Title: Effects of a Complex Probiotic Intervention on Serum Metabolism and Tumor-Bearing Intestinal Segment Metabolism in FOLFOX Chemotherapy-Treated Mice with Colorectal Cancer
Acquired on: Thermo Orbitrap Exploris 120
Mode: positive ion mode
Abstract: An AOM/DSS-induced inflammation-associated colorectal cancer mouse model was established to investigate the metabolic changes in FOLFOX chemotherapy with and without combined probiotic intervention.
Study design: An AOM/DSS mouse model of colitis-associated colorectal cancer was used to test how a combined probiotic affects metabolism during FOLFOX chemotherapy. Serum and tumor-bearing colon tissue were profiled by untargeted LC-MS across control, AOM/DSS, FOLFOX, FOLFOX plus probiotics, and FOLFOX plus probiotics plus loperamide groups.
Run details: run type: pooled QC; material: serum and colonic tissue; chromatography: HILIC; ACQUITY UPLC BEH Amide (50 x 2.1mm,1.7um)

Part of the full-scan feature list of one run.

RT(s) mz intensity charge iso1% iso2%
132 761.466 1.1e5 - - -
132 224.074 8.6e4 - - -
132 138.077 7.5e4 - - -
132 342.228 6.7e4 - - -
133 128.082 9.1e5 1 7 -
133 576.331 4.8e5 1 33 -
133 782.475 2.1e5 2 86 -
133 158.027 1.1e5 - - -
133 237.149 8.9e4 - - -
133 113.107 7.5e4 - - -
134 146.027 1.4e6 - - -
134 185.071 5.4e5 1 12 -
134 202.098 4.7e5 - - -
134 376.143 2.8e5 1 18 -
134 804.488 1.6e5 2 82 -
134 134.118 1.3e5 - - -
134 512.986 1.1e5 - - -
134 204.077 1.1e5 - - -
134 113.046 1.0e5 - - -
134 458.348 8.3e4 - - -
134 205.097 4.6e5 - - -
134 180.102 3.6e5 - - -
134 578.346 2.1e5 - - -
134 255.080 2.1e5 - - -
134 318.210 1.8e5 - - -
134 340.137 1.1e5 - - -
134 174.079 9.7e4 - - -
134 88.112 8.7e4 - - -
135 330.228 8.5e5 1 19 -
135 408.169 9.8e4 - - -
135 195.113 8.2e4 - - -
136 282.049 3.0e6 1 10 7
136 266.075 2.7e6 1 9 -
136 108.056 2.5e6 - - -
136 130.098 1.2e6 1 5 -
136 131.082 7.1e5 1 6 -
136 509.161 6.3e5 - - -
136 552.330 5.0e5 1 28 -
136 97.040 4.6e5 - - -
136 557.012 2.7e5 3 75 -
136 143.082 2.4e5 - - -
136 140.118 2.3e5 - - -
136 542.338 2.2e5 3 85 -
136 571.688 2.1e5 3 81 -
136 172.097 2.0e5 - - -
136 527.662 1.8e5 3 78 -
136 102.055 1.7e5 - - -
136 114.128 1.4e5 - - -
136 85.028 1.3e5 - - -
136 272.186 1.2e5 - - -
136 367.027 8.8e4 - - -
136 121.032 7.7e4 - - -
136 194.037 1.3e6 - - -
136 220.137 1.0e6 - - -
136 211.063 5.6e5 - - -
136 196.034 4.1e5 - - -
136 203.110 3.0e5 - - -
136 102.066 2.6e5 - - -
136 267.059 2.2e5 - - -
136 206.118 1.4e5 - - -
136 357.153 1.4e5 - - -
136 283.033 8.9e4 - - -
136 361.118 7.8e4 - - -
136 305.015 7.3e4 - - -
137 144.066 2.5e6 1 6 -
137 332.244 2.1e6 - - -
137 402.286 1.3e6 1 24 -
137 400.270 5.7e5 - - -
137 474.226 4.0e5 - - -
137 152.071 2.3e5 - - -
137 586.363 1.3e5 3 92 -
137 826.502 1.1e5 2 94 -
137 343.045 6.6e4 - - -
138 510.356 2.1e5 - - -
138 150.077 1.6e5 - - -
138 328.213 1.1e5 - - -
138 158.118 1.1e5 - - -
138 848.514 8.8e4 2 80 -
139 498.356 6.7e5 - - -
139 175.063 4.6e5 - - -
139 359.229 3.7e5 - - -
139 294.170 2.4e5 - - -
139 285.131 2.0e5 - - -
139 236.165 2.5e5 - - -
139 398.254 1.7e5 - - -
139 601.038 8.3e4 3 95 -
139 554.346 6.7e4 - - -
140 70.029 6.0e5 1 5 -
140 258.109 4.4e5 - - -
140 87.092 3.3e5 - - -
140 87.055 2.8e5 - - -
140 120.056 1.7e5 - - -
140 119.064 1.1e5 - - -
140 216.077 1.1e5 - - -
140 359.150 7.6e4 - - -
141 177.102 3.4e6 1 11 -
141 129.102 6.5e5 - - -
141 129.066 3.4e5 - - -
141 151.087 2.1e5 - - -
141 292.950 1.5e5 - - -
141 108.048 1.4e5 - - -
141 276.976 1.4e5 - - -
141 148.039 1.1e5 - - -
141 250.038 1.1e5 - - -
141 232.118 8.6e4 - - -
141 203.093 8.2e4 - - -
142 316.212 3.0e5 1 17 -
142 176.082 1.5e5 - - -
142 139.098 1.2e5 - - -
142 88.087 1.0e5 - - -
143 130.098 1.7e6 1 5 -
143 260.053 4.2e5 - - -
143 448.210 4.2e5 - - -
143 258.170 3.6e5 1 13 -
143 112.087 3.5e5 - - -
143 402.286 3.1e5 - - -
143 153.063 2.5e5 - - -
143 263.139 1.9e5 - - -
143 170.129 1.5e5 - - -
143 234.070 1.3e5 - - -
143 688.347 1.3e5 - - -
143 412.267 7.8e4 - - -
143 174.112 7.7e4 - - -
143 168.074 7.4e4 - - -
143 244.079 6.6e5 1 8 -
143 248.103 1.8e5 - - -
143 664.347 1.3e5 - - -
144 83.060 9.1e5 - - -
144 332.243 2.4e5 - - -
144 366.228 1.5e5 - - -
144 182.027 1.2e5 - - -
144 155.129 9.1e4 - - -
144 270.113 7.0e4 - - -
145 176.147 3.0e5 - - -
145 204.087 2.2e5 - - -
145 188.092 1.4e5 - - -
145 104.992 1.3e5 - - -
145 154.061 1.2e5 - - -
145 640.346 1.1e5 - - -
145 210.073 1.0e5 - - -
145 245.099 8.9e4 - - -
145 222.098 7.2e4 - - -
145 175.087 2.7e6 1 11 -
145 192.113 2.6e6 1 10 -
145 172.063 1.4e6 - - -
145 191.095 5.1e5 - - -
145 155.060 3.2e5 - - -
145 388.216 2.8e5 - - -
145 326.146 2.8e5 - - -
145 330.228 2.2e5 - - -
145 158.154 1.8e5 - - -
145 174.068 1.8e5 - - -
145 146.060 1.5e5 - - -
145 156.068 1.1e5 - - -
145 171.055 9.4e4 - - -
145 85.029 8.3e4 - - -
145 141.139 8.0e4 - - -
145 268.152 7.7e4 - - -
145 118.065 7.0e4 - - -
146 374.254 1.5e6 1 20 -
146 184.073 3.5e5 - - -
146 345.135 2.9e5 - - -
146 364.854 2.0e5 - - -
146 263.176 1.8e5 - - -
146 144.113 1.8e5 - - -
146 495.297 1.4e5 - - -
146 100.112 1.4e5 - - -
146 224.113 1.1e5 - - -
146 187.097 7.9e4 - - -
147 319.165 1.2e6 - - -
147 146.118 5.0e5 - - -
147 97.076 3.6e5 - - -
147 263.103 2.7e5 1 23 -
147 238.094 2.3e5 - - -
147 746.188 2.2e5 - - -
147 259.069 1.8e5 - - -
147 288.253 1.8e5 - - -
147 276.050 1.1e5 - - -
147 160.097 1.0e5 - - -
147 362.161 8.4e4 - - -
147 262.069 8.1e4 - - -
147 260.075 7.7e4 - - -
147 217.107 7.5e4 - - -
147 73.076 7.2e4 - - -
148 603.294 1.9e6 1 28 -
148 347.151 1.8e6 1 22 -
148 638.331 1.6e6 - - -
148 643.286 1.0e6 - - -
148 659.259 5.7e5 - - -
148 386.200 3.3e5 - - -
148 185.092 1.3e5 - - -
148 199.108 9.4e4 - - -
148 477.276 8.8e4 - - -
148 94.065 8.3e4 - - -
148 184.108 7.6e4 - - -
148 304.212 2.8e6 1 16 -
148 266.139 5.3e5 - - -
148 90.091 4.5e5 - - -
148 412.210 4.3e5 1 20 -
148 204.123 4.1e5 - - -
148 372.239 3.1e5 - - -
148 114.091 2.8e5 - - -
148 144.102 1.8e5 - - -
148 226.105 1.4e5 - - -
148 363.290 1.4e5 - - -
148 118.123 9.0e4 - - -
148 326.218 7.9e4 - - -
148 328.212 7.7e4 - - -
149 152.079 2.8e5 - - -
149 187.048 1.9e5 - - -
149 115.087 8.7e4 - - -
149 311.208 7.4e4 - - -
150 337.274 8.6e5 - - -
150 597.305 5.5e5 - - -
150 144.982 1.5e5 - - -
150 218.082 1.4e5 - - -
150 120.102 8.6e4 - - -
151 300.181 3.5e5 - - -
151 132.102 3.2e6 - - -
151 112.059 2.3e5 - - -
151 386.239 1.4e5 - - -
151 546.283 1.4e5 - - -
151 282.191 1.4e5 - - -
151 139.061 1.0e5 - - -
151 103.087 8.8e4 - - -
151 280.163 8.1e4 - - -
151 344.140 7.9e4 - - -
152 302.196 2.8e6 1 16 -
152 659.259 2.5e6 - - -
152 70.065 1.9e6 1 6 -
152 227.086 1.9e6 - - -
152 361.274 1.8e6 - - -
152 220.108 1.7e6 1 14 -
152 563.337 1.5e6 - - -
152 243.060 1.5e6 - - -
152 113.071 1.1e6 1 5 -
152 681.242 6.6e5 - - -
152 645.301 5.3e5 1 33 -
152 203.082 4.9e5 - - -
152 122.081 4.5e5 - - -
152 165.066 4.5e5 - - -
152 237.098 3.5e5 - - -
152 98.071 3.3e5 - - -
152 89.071 3.1e5 - - -
152 218.092 3.1e5 - - -
152 163.050 3.0e5 - - -
152 130.050 3.0e5 - - -
152 193.097 2.2e5 - - -
152 72.081 2.1e5 - - -
152 335.074 1.9e5 - - -
152 192.089 1.9e5 - - -
152 136.062 1.8e5 - - -
152 142.086 1.7e5 - - -
152 188.082 1.7e5 - - -
152 285.098 1.4e5 - - -
152 216.123 1.3e5 - - -
152 580.357 1.3e5 - - -
152 471.177 1.2e5 - - -
152 127.050 1.2e5 - - -
152 229.155 1.1e5 - - -
152 183.113 8.3e4 - - -
152 124.051 8.0e4 - - -
152 207.076 7.8e4 - - -
152 225.207 7.6e4 - - -
152 198.113 7.6e4 - - -
152 105.066 7.6e4 - - -
152 238.106 6.9e4 - - -
152 117.102 6.8e4 - - -
152 315.109 6.6e4 - - -
153 583.325 1.3e6 - - -
153 244.154 8.0e5 - - -
153 256.097 4.1e5 1 25 -
153 360.184 3.9e5 - - -
153 118.086 3.8e5 - - -
153 102.091 2.3e5 - - -
153 314.181 2.3e5 - - -
153 166.107 2.2e5 - - -
153 84.081 2.0e5 - - -
153 282.145 1.3e5 - - -
153 180.978 1.2e5 - - -
153 106.086 1.0e5 - - -
153 382.167 9.4e4 - - -
153 268.129 9.1e4 - - -
153 146.980 8.8e4 - - -
153 168.077 7.6e4 - - -
153 351.215 7.6e4 - - -
153 141.077 7.5e4 - - -
154 74.071 1.4e6 - - -
154 127.098 8.9e5 1 6 -
154 217.097 6.1e5 - - -
154 238.165 5.2e5 - - -
154 129.102 2.7e5 - - -
154 246.134 2.2e5 - - -
154 141.102 6.8e4 - - -
154 158.118 2.9e6 - - -
154 191.082 1.5e6 1 11 -
154 192.102 1.3e6 1 11 -
154 89.035 8.8e5 - - -
154 194.139 6.1e5 - - -
154 614.331 5.1e5 - - -
154 107.049 3.7e5 - - -
154 112.062 2.2e5 - - -
154 205.061 1.8e5 - - -
154 231.091 1.5e5 - - -
154 200.128 1.2e5 - - -
154 172.097 1.2e5 - - -
154 337.143 1.1e5 - - -
154 402.098 1.0e5 - - -
154 162.055 8.6e4 - - -
155 345.087 2.7e6 1 24 -
155 597.304 2.2e6 1 31 -
155 175.119 1.4e6 1 7 -
155 619.286 9.0e5 1 28 -
155 762.383 8.9e5 - - -
155 277.089 7.2e5 - - -
155 103.054 7.0e5 - - -
155 369.112 6.5e5 1 20 -
155 264.054 4.7e5 - - -
155 149.060 4.5e5 - - -
155 210.050 4.3e5 - - -
155 635.259 4.2e5 - - -
155 244.079 3.9e5 - - -
155 131.049 3.5e5 - - -
155 322.055 3.5e5 - - -
155 260.053 3.1e5 - - -
155 358.207 3.1e5 - - -
155 85.029 2.8e5 - - -
155 375.099 2.4e5 - - -
155 245.060 2.4e5 - - -
155 359.125 2.2e5 - - -
155 254.136 2.1e5 - - -
155 176.071 2.1e5 - - -
155 286.036 1.7e5 - - -
155 126.991 1.7e5 - - -
155 156.077 1.6e5 - - -
155 302.064 1.6e5 - - -
155 167.083 1.5e5 - - -
155 85.027 1.3e5 - - -
155 213.064 1.3e5 - - -
155 229.038 1.3e5 - - -
155 111.016 1.1e5 - - -
155 446.136 1.1e5 - - -
155 306.081 1.1e5 - - -
155 307.044 1.0e5 - - -
155 289.011 9.0e4 - - -
155 270.059 6.6e4 - - -
156 148.114 3.4e5 - - -
156 171.113 2.0e5 - - -
156 264.127 2.0e5 - - -
156 282.027 1.5e5 - - -
156 226.024 1.3e5 - - -
156 518.214 1.3e5 - - -
156 147.117 8.3e4 - - -
156 261.217 4.5e5 - - -
156 402.234 2.0e5 - - -
156 113.163 1.2e5 - - -
156 246.113 8.0e4 - - -
156 227.162 6.9e4 - - -
157 243.183 2.7e6 1 9 33
157 270.202 2.4e6 - - -
157 105.104 9.6e5 - - -
157 335.128 3.4e5 1 26 -
157 249.061 3.3e5 - - -
157 446.260 1.4e5 - - -
157 284.071 1.2e5 - - -
157 265.035 1.1e5 - - -
157 303.066 1.0e5 - - -
157 644.494 7.2e4 - - -
157 333.171 7.2e4 - - -
157 160.097 6.6e4 - - -
158 198.974 6.6e5 - - -
158 207.207 5.4e5 - - -
158 235.202 5.0e5 - - -
158 155.010 4.3e5 - - -
158 146.060 3.8e5 - - -
158 170.060 3.7e5 - - -
158 342.170 2.4e5 - - -
158 248.043 2.3e5 - - -
158 345.189 2.1e5 - - -
158 214.948 2.1e5 - - -
158 374.139 1.5e5 - - -
158 248.080 1.2e5 - - -
158 358.036 1.2e5 - - -
158 176.992 1.2e5 - - -
158 232.103 9.4e4 - - -
158 255.119 9.3e4 - - -
158 159.092 8.0e4 - - -
158 450.245 7.9e4 - - -
158 144.081 7.2e4 - - -
158 148.133 6.7e4 - - -
158 174.160 1.1e5 - - -
158 319.154 8.1e4 - - -
159 242.100 3.7e5 - - -
159 167.048 3.2e5 - - -
159 184.097 1.5e5 - - -
159 233.089 8.7e4 - - -
159 702.536 6.7e4 - - -
159 441.240 6.6e4 - - -
160 273.121 3.5e6 1 11 6
160 220.118 2.8e6 1 8 -
